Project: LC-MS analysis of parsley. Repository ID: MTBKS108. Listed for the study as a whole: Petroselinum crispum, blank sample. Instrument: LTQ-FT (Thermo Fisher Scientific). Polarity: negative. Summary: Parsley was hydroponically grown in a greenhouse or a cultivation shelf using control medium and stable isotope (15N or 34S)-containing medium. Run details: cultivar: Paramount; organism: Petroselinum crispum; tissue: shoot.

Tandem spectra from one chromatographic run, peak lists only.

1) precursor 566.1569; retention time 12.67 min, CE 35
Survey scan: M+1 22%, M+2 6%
Top (50-100%): 503.196
Mid (4-15%): 404.060
Low (0-4%): 323.041

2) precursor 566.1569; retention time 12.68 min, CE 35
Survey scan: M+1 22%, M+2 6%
Top (50-100%): 503.210
Mid (4-15%): 404.070

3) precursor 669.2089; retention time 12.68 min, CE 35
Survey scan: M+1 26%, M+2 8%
Top (50-100%): 623.208
High (15-50%): 503.485, 544.452

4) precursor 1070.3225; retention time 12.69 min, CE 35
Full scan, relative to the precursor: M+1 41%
Top (50-100%): 464.318

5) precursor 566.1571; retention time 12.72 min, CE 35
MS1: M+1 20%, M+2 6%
Top (50-100%): 503.145
Mid (4-15%): 404.172

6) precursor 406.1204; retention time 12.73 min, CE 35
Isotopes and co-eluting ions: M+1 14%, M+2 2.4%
Top (50-100%): 343.183
Mid (4-15%): 240.208, 285.298

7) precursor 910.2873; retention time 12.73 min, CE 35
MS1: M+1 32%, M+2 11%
Top (50-100%): 383.458

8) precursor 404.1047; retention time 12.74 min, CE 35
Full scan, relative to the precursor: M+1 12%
Top (50-100%): 263.085, 323.286, 341.123
High (15-50%): 221.088, 341.981

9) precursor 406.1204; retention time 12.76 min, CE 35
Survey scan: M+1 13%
Top (50-100%): 343.150
Mid (4-15%): 388.725
Low (0-4%): 157.059, 316.161, 387.205

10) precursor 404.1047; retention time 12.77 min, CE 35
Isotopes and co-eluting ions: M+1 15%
Top (50-100%): 262.937, 322.928, 386.298
High (15-50%): 179.133, 181.006
Mid (4-15%): 257.931

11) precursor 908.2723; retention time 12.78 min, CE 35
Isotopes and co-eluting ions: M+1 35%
Top (50-100%): 404.526, 718.288, 791.091

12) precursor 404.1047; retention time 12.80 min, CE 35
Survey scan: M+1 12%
Top (50-100%): 178.988, 237.108, 262.713, 303.249, 322.948, 340.383
High (15-50%): 131.105, 164.996, 314.032, 342.867

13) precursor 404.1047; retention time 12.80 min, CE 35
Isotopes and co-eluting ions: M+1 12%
Top (50-100%): 343.213
Low (0-4%): 316.367, 319.210

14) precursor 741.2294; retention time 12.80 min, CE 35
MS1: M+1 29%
Top (50-100%): 236.993
Low (0-4%): 504.223, 538.946, 723.085

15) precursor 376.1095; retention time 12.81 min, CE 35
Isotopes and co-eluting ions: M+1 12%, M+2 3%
Top (50-100%): 358.220
High (15-50%): 288.972

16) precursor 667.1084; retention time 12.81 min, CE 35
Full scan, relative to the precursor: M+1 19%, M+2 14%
Top (50-100%): 455.252, 459.158, 648.437
High (15-50%): 443.031, 565.614, 566.307, 603.206, 607.380, 622.911, 636.422

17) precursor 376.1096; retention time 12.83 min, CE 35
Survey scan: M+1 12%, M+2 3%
Top (50-100%): 191.259, 260.373
High (15-50%): 309.859, 313.329

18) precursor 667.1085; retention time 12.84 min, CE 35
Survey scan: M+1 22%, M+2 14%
Top (50-100%): 603.247
High (15-50%): 566.076
Mid (4-15%): 235.139, 321.241, 351.006, 352.081, 591.322, 604.230
Low (0-4%): 520.278, 539.274

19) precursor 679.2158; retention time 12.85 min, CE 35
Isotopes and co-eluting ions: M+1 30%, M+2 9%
Top (50-100%): 503.177, 636.244
Mid (4-15%): 474.344, 541.281, 545.697, 575.950, 576.596, 619.106, 661.059
Low (0-4%): 337.112

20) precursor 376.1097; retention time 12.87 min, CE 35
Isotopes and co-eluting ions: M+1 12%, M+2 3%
Top (50-100%): 228.095, 301.342, 313.181, 357.928
High (15-50%): 286.176

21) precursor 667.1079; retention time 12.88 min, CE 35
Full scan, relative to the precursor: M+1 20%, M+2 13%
Top (50-100%): 603.165
Mid (4-15%): 450.982, 603.900
Low (0-4%): 475.394, 506.309, 566.150

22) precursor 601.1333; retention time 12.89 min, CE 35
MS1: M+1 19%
Top (50-100%): 503.291
Mid (4-15%): 259.149, 439.224, 583.318
Low (0-4%): 323.277

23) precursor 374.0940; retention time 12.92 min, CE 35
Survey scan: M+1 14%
Top (50-100%): 283.935, 356.099, 357.010
High (15-50%): 203.887

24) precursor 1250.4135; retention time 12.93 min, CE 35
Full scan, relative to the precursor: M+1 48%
Top (50-100%): 545.237, 677.163
Mid (4-15%): 454.793, 718.921, 736.893
Low (0-4%): 383.140, 634.855, 962.942, 1023.007

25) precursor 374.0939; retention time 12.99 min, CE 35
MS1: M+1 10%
Top (50-100%): 356.237
High (15-50%): 258.115
Mid (4-15%): 149.002, 163.004, 292.254, 311.143

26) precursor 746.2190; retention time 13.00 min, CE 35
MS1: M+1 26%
Top (50-100%): 403.398, 549.465, 600.092, 645.164, 702.358
High (15-50%): 584.239

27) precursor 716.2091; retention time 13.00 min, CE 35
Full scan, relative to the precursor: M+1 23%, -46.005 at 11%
Top (50-100%): 408.316, 494.380, 541.147
High (15-50%): 541.989

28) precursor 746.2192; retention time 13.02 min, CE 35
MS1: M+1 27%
Top (50-100%): 715.609
High (15-50%): 381.193, 728.334

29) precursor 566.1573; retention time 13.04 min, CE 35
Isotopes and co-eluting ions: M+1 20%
Top (50-100%): 503.221
High (15-50%): 323.109
Mid (4-15%): 324.140, 404.052

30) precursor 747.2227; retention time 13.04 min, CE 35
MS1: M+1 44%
Top (50-100%): 729.387
